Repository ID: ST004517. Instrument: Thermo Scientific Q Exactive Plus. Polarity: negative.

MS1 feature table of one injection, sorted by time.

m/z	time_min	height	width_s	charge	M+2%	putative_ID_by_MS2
289.9492	0.65	1.9e6	4	1	31
614.8998	0.65	1.4e6	3	-	-
272.9590	0.66	5.4e7	3	1	26
158.9785	0.66	5.4e7	4	1	14
386.9393	0.66	1.6e7	3	-	-
387.9405	0.66	7.0e6	3	-	-
388.9365	0.66	6.4e6	3	1	12
500.9197	0.66	5.8e6	3	-	-
130.9836	0.66	4.5e6	4	1	12
114.9886	0.66	4.5e6	4	1	13
502.9178	0.66	3.7e6	3	1	20
501.9209	0.66	3.6e6	3	-	-
244.9641	0.66	2.2e6	3	1	25
472.9247	0.66	1.9e6	3	-	-
288.9366	0.66	1.3e6	3	1	12
616.8984	0.66	1.3e6	2	1	27
216.1355	0.69	2.2e6	3	-	-
202.1199	0.69	2.1e6	3	-	-
274.1411	0.69	1.7e6	3	-	-
213.0859	0.70	6.5e6	3	-	-
226.9662	0.70	4.8e6	2	-	-
145.0983	0.70	3.1e6	3	-	-
362.9411	0.70	1.7e6	5	-	-
154.0623	0.72	8.0e6	5	1	-
164.9476	0.72	6.7e6	2	-	-
222.0498	0.72	5.2e6	4	1	-
270.8911	0.72	4.6e6	2	-	-
286.8651	0.72	1.3e6	2	-	-
112.9857	0.73	6.9e7	3	1	-
248.9607	0.73	2.0e7	3	1	-
316.9481	0.73	1.3e7	3	-	-
332.9222	0.73	1.2e7	3	1	-
180.9732	0.73	1.2e7	3	-	-
264.9347	0.73	1.1e7	3	1	7
400.9095	0.73	7.2e6	3	-	-
348.8961	0.73	6.8e6	2	-	-
468.8970	0.73	5.5e6	3	-	-
484.8710	0.73	5.3e6	3	-	-
416.8836	0.73	5.0e6	3	-	-
384.9356	0.73	4.8e6	3	-	-
552.8587	0.73	3.8e6	3	-	-
568.8323	0.73	2.6e6	2	-	-
259.0226	0.73	1.5e6	8	-	-
128.9597	0.74	1.2e7	3	-	-
164.9572	0.74	8.8e6	2	-	-
280.9087	0.74	4.1e6	2	-	-
196.9472	0.74	3.7e6	3	-	-
500.8451	0.74	2.9e6	2	-	-
432.8574	0.74	2.5e6	2	-	-
364.8700	0.74	2.1e6	2	-	-
180.9313	0.74	1.7e6	2	-	-
104.0354	0.76	6.4e6	2	-	-
102.9569	0.76	6.4e6	2	-	-
104.9539	0.76	2.0e6	2	-	-
216.9286	0.76	1.6e6	3	-	-
124.0074	0.77	5.0e7	3	1	3
132.0303	0.77	4.6e7	3	1	-
174.0885	0.77	2.2e7	3	-	-
131.0826	0.77	1.6e7	2	-	-
145.0620	0.77	7.9e6	3	-	-
92.9280	0.77	6.5e6	3	-	-
118.0510	0.77	5.0e6	3	-	-
154.9284	0.77	4.2e6	3	-	-
94.9251	0.77	4.2e6	3	-	-
88.0404	0.77	4.0e6	3	-	-
181.9662	0.77	3.7e6	2	-	-
243.9664	0.77	3.2e6	2	-	-
205.0832	0.77	3.1e6	2	-	-
305.0647	0.77	3.0e6	3	-	-
298.1145	0.77	2.5e6	2	-	-
132.9463	0.77	1.6e6	3	-	-
221.9843	0.77	1.5e6	3	-	-
232.0941	0.77	1.5e6	4	-	-
216.0989	0.77	1.5e6	4	-	-
171.0066	0.77	1.4e6	6	-	-
156.9253	0.77	1.4e6	3	-	-
202.0836	0.77	1.4e6	4	-	-
189.0519	0.77	1.3e6	3	-	-
215.0330	0.78	2.3e8	3	1	33
146.0459	0.78	5.2e7	3	1	-	C5H8NO4-
96.9695	0.78	2.9e7	4	-	-
110.9852	0.78	1.1e7	4	-	-
377.0857	0.78	1.1e7	4	1	27
217.0482	0.78	6.9e6	2	-	-
259.0131	0.78	6.8e6	4	1	10	C6H11O9S-
275.0542	0.78	5.7e6	3	-	-
128.0354	0.78	4.0e6	3	-	-
102.0561	0.78	3.5e6	2	-	-
175.0726	0.78	2.7e6	3	-	-
176.0566	0.78	2.3e6	3	-	-
229.0122	0.78	2.1e6	3	-	-
312.9945	0.78	2.1e6	3	-	-
219.0456	0.78	2.0e6	2	-	-
272.0656	0.78	1.9e6	3	-	-
108.9019	0.78	1.6e6	3	-	-
304.0709	0.78	1.5e6	2	-	-
608.1505	0.78	1.5e6	5	1	-
232.0471	0.78	1.5e6	3	-	-
266.0050	0.78	1.4e6	3	-	-
244.0229	0.78	1.3e6	2	-	-
193.0354	0.79	9.8e7	4	1	1	C6H9O7-
195.0511	0.79	3.7e7	4	1	1
239.0774	0.79	1.8e7	3	1	-	C8H15O8-
225.0618	0.79	1.5e7	5	1	-
277.0331	0.79	1.1e7	3	1	-	C6H14O10P-
264.0726	0.79	6.5e6	3	-	-	C9H14NO8-
291.0489	0.79	4.9e6	3	-	-
233.0780	0.79	4.3e6	3	-	-
564.1701	0.79	3.7e6	3	-	-
317.0644	0.79	3.5e6	4	-	-
245.0435	0.79	3.4e6	3	-	-
262.1046	0.79	3.3e6	3	-	-
219.0986	0.79	3.3e6	3	-	-
250.9942	0.79	3.2e6	3	-	-
229.0485	0.79	3.1e6	2	-	-
527.0891	0.79	2.3e6	5	1	-
189.0882	0.79	2.2e6	3	-	-
124.9914	0.79	1.9e6	3	-	-
439.0871	0.79	1.4e6	4	-	-
260.0889	0.79	1.3e6	5	-	-
88.9880	0.79	1.3e6	5	-	-
165.0404	0.81	7.7e7	3	1	1	C5H9O6-
308.0988	0.81	5.2e7	3	1	2	C11H18NO9-
351.0570	0.81	1.8e7	3	1	3	C12H15O12-
462.0923	0.81	1.2e7	3	1	-
386.1304	0.81	1.2e7	2	-	-
418.1122	0.81	9.8e6	3	1	30
185.0223	0.81	9.5e6	3	-	-
113.0244	0.81	3.5e6	5	-	-
539.1386	0.81	3.1e6	3	1	26
247.0937	0.81	2.8e6	3	-	-
387.1146	0.81	2.8e6	5	1	-
187.0194	0.81	2.6e6	3	-	-
406.0763	0.81	2.6e6	2	-	-
576.1783	0.81	2.4e6	3	-	-
131.0350	0.81	2.4e6	5	-	-
502.1415	0.81	2.0e6	2	-	-
159.0775	0.81	2.0e6	2	-	-
574.1987	0.81	1.7e6	3	-	-
344.0754	0.81	1.7e6	2	-	-
529.1888	0.81	1.5e6	2	-	-
267.0725	0.81	1.4e6	5	-	-
274.1048	0.81	1.3e6	5	-	-
256.0593	0.82	1.7e8	3	1	31
283.0783	0.82	3.4e7	3	-	-
262.0569	0.82	2.3e7	4	1	-	C9H12NO8-
266.0882	0.82	2.3e7	3	1	-
300.0395	0.82	1.8e7	3	1	4
135.0300	0.82	1.7e7	3	-	-
318.0596	0.82	1.0e7	3	1	3
414.1253	0.82	8.6e6	3	1	-
220.0827	0.82	8.3e6	4	1	-	C8H14NO6-
217.0830	0.82	7.5e6	3	1	-
428.1409	0.82	6.8e6	3	1	-
191.0562	0.82	6.4e6	3	-	-
356.1199	0.82	5.6e6	3	-	-
275.0887	0.82	4.7e6	2	-	-
483.1468	0.82	4.2e6	2	-	-
360.0340	0.82	3.1e6	2	-	-
318.0501	0.82	3.1e6	5	-	-
345.0966	0.82	3.0e6	3	-	-
332.0752	0.82	2.9e6	3	-	-
101.0244	0.82	2.3e6	7	-	-
549.1674	0.82	2.2e6	4	-	-
367.1358	0.82	2.2e6	3	-	-
327.0935	0.82	2.0e6	5	-	-
480.1136	0.82	1.9e6	3	-	-
100.0403	0.82	1.4e6	4	-	-
353.1203	0.82	1.4e6	3	-	-
507.1501	0.82	1.4e6	5	-	-
179.0562	0.83	3.3e7	5	1	1
149.0455	0.83	1.3e7	4	1	-
209.0668	0.83	9.8e6	3	1	-	C7H13O7-
236.0236	0.83	7.9e6	2	-	-
89.0244	0.83	6.7e6	5	-	-
119.0349	0.83	6.5e6	5	-	-
221.0668	0.83	4.2e6	4	1	-
400.1461	0.83	2.9e6	3	-	-
261.0729	0.83	2.8e6	5	1	-
235.0460	0.83	2.7e6	3	-	-
318.0943	0.83	2.4e6	3	-	-
236.0776	0.83	2.4e6	3	-	-
354.1044	0.83	2.3e6	3	-	-
163.0249	0.83	1.9e6	4	-	-
237.0617	0.83	1.8e6	5	-	-
202.0359	0.83	1.7e6	4	-	-
258.0746	0.83	1.5e6	3	-	-
158.0459	0.83	1.5e6	4	-	-
398.1304	0.83	1.3e6	2	-	-
133.0143	0.84	9.6e7	3	1	1
203.0675	0.84	3.2e7	3	1	-
191.0199	0.84	2.7e7	3	1	-	Citric acid, C6H8O7 [M-H]-
174.0408	0.84	1.6e7	4	1	-
231.0988	0.84	1.1e7	4	1	-	C9H15N2O5-
151.0262	0.84	9.1e6	2	-	-
290.0883	0.84	7.6e6	4	1	-	C11H16NO8-
223.0461	0.84	7.0e6	3	1	-	C7H11O8-
147.0300	0.84	6.6e6	3	-	-
245.1144	0.84	6.4e6	2	1	-
205.0355	0.84	6.4e6	2	1	-
115.0037	0.84	6.4e6	3	-	-
281.0879	0.84	4.7e6	3	1	-	C10H17O9-
111.0200	0.84	4.7e6	5	-	-
177.0406	0.84	4.4e6	5	-	-
180.0667	0.84	4.1e6	2	-	-
260.0236	0.84	3.1e6	5	-	-
155.0099	0.84	3.0e6	5	-	-
116.0353	0.84	2.7e6	2	-	-
251.0778	0.84	2.7e6	3	-	-
243.0623	0.84	2.6e6	3	-	-
175.0613	0.84	2.5e6	4	-	-
217.1195	0.84	2.3e6	2	-	-
207.0511	0.84	2.3e6	8	-	-
163.0613	0.84	2.3e6	2	-	-
259.1302	0.84	2.2e6	2	-	-
187.1089	0.84	2.1e6	3	-	-
160.0439	0.84	1.9e6	2	-	-
189.0042	0.84	1.9e6	2	-	-
173.0569	0.84	1.9e6	4	-	-
129.0194	0.84	1.9e6	5	-	-
195.0875	0.84	1.6e6	2	-	-
321.0494	0.84	1.6e6	2	-	-
218.0671	0.84	1.5e6	3	-	-
172.0617	0.84	1.5e6	2	-	-
266.1148	0.84	1.5e6	3	-	-
204.0878	0.84	1.5e6	2	-	-
424.1574	0.84	1.4e6	3	-	-
292.1039	0.84	1.4e6	2	-	-
247.0574	0.84	1.4e6	4	-	-
160.0616	0.84	1.4e6	4	-	-
244.1303	0.84	1.4e6	2	-	-
148.0439	0.84	1.4e6	2	-	-
207.0148	0.84	1.3e6	2	-	-
541.1049	0.84	1.3e6	2	-	-
193.0718	0.84	1.3e6	3	-	-
103.0037	0.86	1.7e7	4	1	-
96.9696	0.86	1.0e7	3	-	-
182.0461	0.86	7.1e6	5	1	-
188.0566	0.86	2.6e6	4	-	-
173.0093	0.86	2.5e6	4	-	-
138.0197	0.86	2.1e6	5	-	-
324.0937	0.86	2.1e6	6	-	-
159.0664	0.86	2.1e6	3	-	-
157.0134	0.86	1.4e6	8	-	-
237.0076	0.87	1.4e6	5	-	-
310.1145	0.88	1.2e7	3	1	-	C11H20NO9-
269.0880	0.88	1.1e7	3	1	-	C9H17O9-
87.0087	0.88	3.8e6	8	-	-
146.9831	0.88	1.5e6	3	-	-
217.0121	0.88	1.4e6	3	-	-
89.0244	0.90	1.9e8	4	1	1
175.0249	0.90	1.6e7	5	1	-
133.0507	0.90	1.4e7	3	1	-
201.0382	0.90	3.9e6	3	-	-
157.0143	0.90	3.5e6	4	1	-
189.0406	0.91	3.9e6	5	1	-
179.0021	0.91	3.2e6	4	-	-
229.0331	0.91	3.2e6	4	1	-	C7H10NaO7-
142.0510	0.91	2.0e6	5	-	-	C6H8NO3-
187.0250	0.91	1.4e6	3	-	-
96.9601	0.92	1.1e7	12	-	-
338.1095	0.92	5.4e6	6	1	3	C12H20NO10-
117.0193	0.93	2.8e8	6	1	1
118.0227	0.93	1.3e7	4	-	-
161.0456	0.93	1.3e7	4	1	1
257.0282	0.93	1.2e7	6	1	2	C8H10NaO8-
99.0088	0.93	5.4e6	6	1	-	C4H3O3-
273.0021	0.93	4.9e6	6	1	8
117.0164	0.96	3.1e6	5	-	-
117.0149	0.96	1.8e6	5	-	-
89.0245	1.09	8.7e6	2	-	-
89.0245	1.13	6.2e6	2	-	-
96.9602	1.13	2.8e6	4	-	-
89.0245	1.17	6.1e6	4	-	-
96.9601	1.19	1.9e6	18	-	-
133.0143	1.23	6.5e6	3	1	1
89.0245	1.23	5.9e6	2	-	-
89.0244	1.26	2.9e8	5	1	1
203.0675	1.26	1.3e7	2	1	-
103.0037	1.26	9.6e6	2	1	-
231.0987	1.26	8.2e6	3	1	-	C9H15N2O5-
111.0200	1.26	4.5e6	3	1	22
116.0353	1.26	2.9e6	2	-	-
281.0879	1.26	1.6e6	2	1	-
243.0623	1.26	1.4e6	3	1	-
89.0244	1.27	3.4e8	3	1	1
151.0261	1.27	3.0e7	3	1	-
133.0506	1.27	2.7e7	3	1	-
138.0197	1.27	1.5e7	3	1	-
135.0313	1.27	1.5e7	3	1	1
191.0198	1.27	1.5e7	3	1	-	Citric acid, C6H8O7 [M-H]-
90.0277	1.27	1.2e7	3	-	-
174.0408	1.27	9.9e6	3	1	-
147.0299	1.27	9.2e6	3	1	-	C5H7O5-
189.0406	1.27	7.5e6	3	1	-
290.0882	1.27	7.1e6	3	1	-	C11H16NO8-
128.0353	1.27	5.5e6	3	1	-
94.0298	1.27	4.4e6	3	-	-
160.0438	1.27	3.6e6	3	-	-	C6H10NO2S-
266.1148	1.27	3.2e6	3	1	-
333.0942	1.27	2.8e6	3	1	-	C12H17N2O9-
251.0774	1.27	2.7e6	3	1	-	C9H15O8-
155.0463	1.27	2.4e6	3	-	-
157.0143	1.27	2.4e6	3	-	-	C6H5O5-
207.0511	1.27	2.3e6	3	1	-	C7H11O7-
160.0615	1.27	2.1e6	3	-	-
215.1039	1.27	1.8e6	3	1	-
129.0194	1.27	1.7e6	3	-	-
321.0494	1.27	1.7e6	3	1	-	Thymidine 5'-monophosphate, C10H15N2O8P [M-H]-
179.0562	1.27	1.6e6	3	-	-
225.0631	1.27	1.5e6	3	-	-
148.0438	1.27	1.5e6	4	-	-
177.0406	1.27	1.4e6	3	1	-
243.0988	1.27	1.4e6	3	-	-	C10H15N2O5-
204.0877	1.27	1.3e6	3	-	-
188.0566	1.33	4.2e6	4	1	-	N-acetyl-dl-glutamic acid, C7H11NO5 [M-H]-
205.0355	1.33	2.5e6	4	1	-	C7H9O7-
217.1195	1.33	1.3e6	7	1	-
180.0667	1.35	2.3e7	3	1	-
159.0664	1.35	1.2e7	5	1	1	C7H11O4-
231.1352	1.35	2.4e6	4	1	-
203.1040	1.37	2.0e6	4	1	-
117.0193	1.38	8.2e7	3	1	-
115.0038	1.42	1.7e6	4	1	17
244.1303	1.43	1.4e6	5	1	-	C10H18N3O4-
179.0021	1.44	3.1e6	5	1	4
260.0235	1.44	2.7e6	4	1	5
175.0248	1.45	1.9e7	5	1	1
157.0143	1.45	3.5e6	5	1	-
292.1039	1.45	1.8e6	5	1	-	C11H18NO8-
257.0282	1.45	1.8e6	10	-	-
117.0193	1.47	3.7e8	5	1	1
99.0088	1.47	7.6e6	5	1	1
147.0299	1.47	2.0e6	5	1	-	C5H7O5-
142.0510	1.49	2.9e6	5	1	-
89.0245	1.50	5.9e6	3	-	-
237.0078	1.53	1.4e6	10	1	4	C7H9O7S-
103.0402	1.54	2.2e6	6	-	-
231.0989	1.54	1.8e6	6	1	-	C9H15N2O5-
89.0245	1.56	5.9e6	7	-	-
245.1145	1.57	4.4e6	5	1	1	C10H17N2O5-
205.0356	1.57	1.5e6	6	1	-	C7H9O7-
188.0567	1.60	1.7e6	5	1	-	C7H10NO5-
133.0508	1.61	2.6e6	5	1	1
161.0457	1.62	1.9e7	5	1	1
130.0875	1.62	4.8e6	6	1	-
89.0245	1.64	4.5e6	4	-	-
125.0358	1.65	2.0e6	7	1	1
251.0790	1.72	2.8e6	6	1	1
182.0462	1.74	5.3e6	9	1	1
89.0245	1.74	4.1e6	2	-	-
103.0402	1.79	3.0e6	3	-	-
259.1303	1.79	2.5e6	7	1	1
103.0402	1.85	3.2e6	3	-	-
89.0246	1.89	3.4e6	3	-	-
103.0402	1.92	8.2e6	6	1	1
201.1250	1.95	1.6e6	8	1	-
89.0246	2.02	2.9e6	2	-	-
147.0666	2.05	3.9e6	9	-	-
89.0246	2.06	3.1e6	5	-	-
147.0666	2.11	8.8e6	6	1	1	C6H11O4-
89.0246	2.16	2.9e6	5	-	-
89.0246	2.23	2.8e6	2	-	-
89.0246	2.25	2.9e6	2	-	-
89.0247	2.28	2.8e6	5	-	-
215.1407	2.31	3.5e6	8	1	-
89.0247	2.38	2.8e6	5	-	-
89.0247	2.43	2.8e6	6	-	-
164.0722	2.48	7.5e6	7	-	-	C9H10NO2-
164.0722	2.59	1.3e7	5	-	-	C9H10NO2-
89.0248	2.60	2.8e6	2	-	-
287.0894	2.62	2.9e6	10	1	2
241.0838	2.62	1.6e6	10	1	1
304.0796	2.63	2.3e6	9	1	2
164.0723	2.68	2.4e7	8	1	-
89.0247	2.69	3.1e6	11	-	-
217.1202	2.75	1.9e6	8	1	1
89.0248	2.81	2.3e6	2	-	-
89.0248	2.86	2.4e6	6	-	-
89.0247	2.89	2.5e6	8	-	-
244.1312	2.93	1.3e6	8	1	-	C10H18N3O4-
201.1253	2.99	2.9e6	8	1	-
89.0248	2.99	2.2e6	2	-	-
89.0248	3.10	2.3e6	6	-	-
231.1360	3.18	1.8e6	8	1	1	C10H19N2O4-
89.0248	3.20	2.3e6	4	-	-
217.1203	3.20	2.0e6	8	1	-	C9H17N2O4-
187.1096	3.21	2.7e6	8	1	-
259.1310	3.37	2.2e6	8	1	1
218.1044	3.40	2.7e6	9	1	1	pantothenic acid, C9H17NO5 [M-H]-
89.0248	3.45	2.4e6	9	-	-
258.1471	3.45	1.6e6	8	1	1	C11H20N3O4-
89.0248	3.54	2.2e6	11	-	-
89.0248	3.60	2.0e6	3	-	-
201.1254	3.63	4.2e6	7	1	-
187.1096	3.67	4.6e6	6	1	1
89.0248	3.67	2.1e6	4	-	-
231.1360	3.69	2.1e6	6	1	1	C10H19N2O4-
89.0248	3.75	2.2e6	14	-	-
245.1154	3.82	1.7e6	5	1	1
